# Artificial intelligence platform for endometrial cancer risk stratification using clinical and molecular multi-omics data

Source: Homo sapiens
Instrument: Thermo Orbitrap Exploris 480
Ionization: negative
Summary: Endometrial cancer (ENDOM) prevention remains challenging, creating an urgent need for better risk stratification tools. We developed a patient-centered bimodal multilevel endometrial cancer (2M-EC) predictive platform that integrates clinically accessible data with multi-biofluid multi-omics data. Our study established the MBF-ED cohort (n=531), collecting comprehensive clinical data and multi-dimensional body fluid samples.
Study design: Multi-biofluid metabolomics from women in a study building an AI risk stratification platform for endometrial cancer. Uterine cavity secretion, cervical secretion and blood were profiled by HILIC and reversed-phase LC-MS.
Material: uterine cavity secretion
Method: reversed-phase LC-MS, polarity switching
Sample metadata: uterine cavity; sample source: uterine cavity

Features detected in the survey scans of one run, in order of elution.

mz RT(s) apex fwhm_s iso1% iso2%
431.771 46 9.3e5 8 - -
596.533 46 9.2e5 4 - -
500.634 46 9.1e5 4 - -
415.797 46 8.8e5 7 - -
446.671 46 8.8e5 5 - -
182.023 46 8.6e5 3 - -
258.075 46 8.5e5 4 - -
514.612 46 8.4e5 3 - -
425.081 46 7.8e5 29 - -
413.799 46 7.6e5 8 - -
558.594 46 7.5e5 3 - -
255.929 46 7.2e5 5 - -
549.686 46 7.1e5 7 - -
456.654 46 7.0e5 5 - -
610.510 46 6.9e5 3 - -
605.647 46 6.9e5 7 - -
404.686 46 6.8e5 3 - -
547.688 46 6.8e5 7 - -
608.513 46 6.2e5 5 - -
464.642 46 6.2e5 3 - -
426.716 46 6.1e5 11 - -
346.728 46 6.0e5 7 - -
492.596 46 5.8e5 3 - -
288.779 46 5.4e5 5 - -
475.753 46 5.2e5 6 - -
826.371 46 5.1e5 3 - -
308.099 47 4.7e6 6 14 -
102.056 47 3.2e6 11 - -
516.609 47 1.9e6 5 - -
173.057 47 1.6e6 6 - -
173.093 47 1.5e6 5 - -
125.018 47 1.3e6 3 - -
476.622 47 1.3e6 5 - -
252.018 47 1.3e6 4 - -
863.243 47 1.2e6 3 - -
580.559 47 1.0e6 4 - -
478.619 47 1.0e6 3 - -
536.578 47 9.8e5 4 - -
274.105 47 7.9e5 11 - -
112.040 47 7.5e5 9 - -
440.679 47 6.0e5 3 - -
538.575 47 5.3e5 3 - -
119.035 48 1.4e6 6 - -
80.917 48 1.1e6 14 - -
102.020 48 9.0e5 11 - -
400.692 48 8.1e5 3 - -
315.884 48 7.7e5 5 - -
418.663 48 5.8e5 3 - -
865.242 48 5.5e5 3 - -
158.847 48 5.4e5 5 - -
116.072 48 5.6e6 4 - -
110.985 48 3.8e6 15 - -
164.836 48 3.3e6 7 - -
90.028 48 3.2e6 2 - -
207.008 48 2.1e6 3 - -
304.034 48 2.0e6 3 - -
183.016 48 1.9e6 5 - -
380.987 48 1.5e6 3 - -
201.802 48 1.5e6 6 - -
134.895 48 1.3e6 7 - -
179.997 48 1.3e6 3 - -
290.088 48 1.2e6 7 - -
181.029 48 1.1e6 3 - -
114.020 48 8.7e5 6 - -
402.969 48 8.7e5 3 - -
146.082 48 8.1e5 3 - -
193.816 48 8.1e5 5 - -
1025.295 48 8.0e5 3 - -
187.072 48 7.8e5 4 - -
275.088 48 7.5e5 11 - -
253.981 48 6.1e5 7 - -
145.014 49 3.1e6 5 - -
185.057 49 1.7e6 6 - -
111.020 49 1.6e6 2 - -
192.034 49 5.5e5 3 - -
187.042 50 3.5e6 3 - -
272.089 50 3.0e6 6 - -
187.991 50 2.2e6 3 - -
662.102 50 2.0e6 3 - -
189.034 50 1.9e6 2 - -
336.061 50 1.9e6 3 - -
735.048 50 1.8e6 4 - -
134.047 50 1.8e6 4 - -
333.094 50 1.6e6 3 - -
751.023 50 1.5e6 4 - -
558.064 50 1.4e6 5 - -
720.060 50 1.2e6 3 - -
247.039 50 1.2e6 3 - -
162.957 50 1.1e6 3 - -
89.018 50 1.0e6 2 - -
150.023 50 1.0e6 3 - -
217.083 50 9.9e5 5 - -
238.025 50 9.5e5 5 - -
795.004 50 8.8e5 3 - -
221.012 50 8.4e5 3 - -
208.983 50 8.3e5 9 - -
383.118 50 8.1e5 16 - -
186.046 50 8.1e5 3 - -
80.965 50 7.5e5 3 - -
257.078 50 7.3e5 3 - -
